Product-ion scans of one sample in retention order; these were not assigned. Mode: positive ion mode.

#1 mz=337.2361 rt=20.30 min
strong (>30%): 111.0440 319.2319
medium (5-30%): 93.0646 125.0974 129.0682 153.0894 179.1093
weak (<5%): 81.0682

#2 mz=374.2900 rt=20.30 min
strong (>30%): 75.0465 253.9602 268.9951 269.9944 358.0556
medium (5-30%): 73.0517 86.0962 131.0777 252.9714 283.0437 302.0437

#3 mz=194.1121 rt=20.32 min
strong (>30%): 107.0488 135.0423 181.0508
medium (5-30%): 56.9686 58.0694 65.0418 67.0578 72.9403 77.0358 77.0425 79.0548 89.0404 110.9779 121.0636 131.0195 134.8875 134.8976 135.0103 139.0053 167.0349 179.0753
weak (<5%): 51.0238 71.9535 84.0248

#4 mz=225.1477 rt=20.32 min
strong (>30%): 192.9974 209.0270
medium (5-30%): 55.0566 67.0505 73.0416 105.0331 121.0023 123.0359 135.0132 151.0298 161.1248 164.9652 166.9766 190.9988 191.0233
weak (<5%): 75.0452 95.0829 162.9455 169.0886

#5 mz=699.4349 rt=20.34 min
strong (>30%): 369.1935 699.4324
medium (5-30%): 211.0623 251.0935 333.1700 351.1831
weak (<5%): 223.1005

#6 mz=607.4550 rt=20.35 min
strong (>30%): 277.2091 295.2358
medium (5-30%): 91.0566 147.1126 175.1436 259.2101 295.2099 367.1546 489.3526 543.4266
weak (<5%): 151.1036

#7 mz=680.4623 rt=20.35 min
strong (>30%): 195.1348 369.2005
medium (5-30%): 99.0762 149.1296 150.1346 155.1085 171.1009 173.1118 196.1540 211.0667 213.1458 251.0939 277.2068 295.2179 333.1560 333.1869 348.2847 350.2125 350.2859 351.1692 351.1898 662.2345
weak (<5%): 195.0674 215.1540 349.2750 349.2934

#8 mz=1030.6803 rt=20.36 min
strong (>30%): 699.4241 700.4364
medium (5-30%): 369.1775 369.1905 370.2032 699.3864
weak (<5%): 369.2084

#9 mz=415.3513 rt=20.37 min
strong (>30%): 333.1713 369.1956 415.3513
medium (5-30%): 86.0989 195.0715 211.0648 223.0986 251.0929 315.1694 351.1902 379.3260 397.3382 397.3602
weak (<5%): 207.0704 221.0783 225.0735 233.0946 351.1746 361.2923 362.2977 380.3067 387.1990 397.2972

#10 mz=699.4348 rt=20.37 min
strong (>30%): 369.1946 699.4327
medium (5-30%): 251.0965 333.1722 351.1811
weak (<5%): 211.0652 223.1003

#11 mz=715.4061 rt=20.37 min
strong (>30%): 267.0668 349.1473 367.1559 385.1671 715.4022
medium (5-30%): 211.0403 227.0353 239.0731 249.0639 268.0741 350.1443 369.1910 386.1765 479.2072 697.4008
weak (<5%): 197.0312 225.0201 237.0623 255.0325 265.0507 266.0674 266.2224 297.0870 331.1399 348.1423 368.1521 539.2648 561.3051 597.2989 679.3770

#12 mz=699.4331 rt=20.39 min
strong (>30%): 369.1943 699.4371
medium (5-30%): 211.0659 251.0958 333.1745 351.1875
weak (<5%): 223.0988

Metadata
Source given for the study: vinegar
Acquired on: Agilent 5977B,  TripleTOF5600
Material: commercial vinegar
Study: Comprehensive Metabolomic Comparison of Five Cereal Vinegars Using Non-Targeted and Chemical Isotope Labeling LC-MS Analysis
